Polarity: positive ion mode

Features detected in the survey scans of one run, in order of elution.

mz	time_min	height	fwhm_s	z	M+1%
556.173	52.30	1.6e4	21	-	-
1318.291	52.30	1.3e4	26	-	-
235.186	52.30	1.1e4	28	-	-
1035.428	52.33	1.9e4	86	-	-
1371.380	52.33	1.8e4	47	1	68
378.018	52.36	1.8e4	25	-	-
1316.295	52.36	1.7e4	41	-	-
443.334	52.36	1.5e4	13	-	-
189.018	52.38	2.0e4	46	-	-
851.252	52.38	1.7e4	65	-	-
269.814	52.38	1.3e4	23	-	-
1119.654	52.38	1.3e4	55	-	-
438.378	52.38	1.2e4	10	-	-
561.818	52.41	3.5e4	271	-	-
555.175	52.41	1.7e4	28	-	-
381.031	52.41	1.5e4	10	-	-
381.027	52.41	9.7e3	18	-	-
1297.365	52.44	1.6e4	114	1	79
1309.383	52.44	1.6e4	28	-	-
1043.655	52.44	1.5e4	18	-	-
729.371	52.44	1.4e4	16	-	-
304.646	52.44	1.1e4	49	-	-
188.019	52.47	3.0e4	39	-	-
1123.793	52.49	1.3e4	55	-	-
189.020	52.49	1.1e4	34	-	-
405.196	52.49	9.6e3	29	-	-
394.352	52.49	8.2e3	11	-	-
1133.744	52.49	8.0e3	15	-	-
379.044	52.52	1.4e4	21	-	-
570.458	52.52	1.2e4	6	-	-
223.525	52.52	9.2e3	28	-	-
1123.826	52.52	7.9e3	15	-	-
1140.737	52.52	6.0e3	15	-	-
727.348	52.55	1.7e4	16	-	-
783.466	52.58	1.8e4	11	-	-
1124.796	52.58	1.1e4	16	-	-
728.333	52.58	8.6e3	24	-	-
562.320	52.60	2.1e4	118	-	-
562.830	52.60	7.8e3	11	-	-
1317.293	52.63	1.7e4	42	1	101
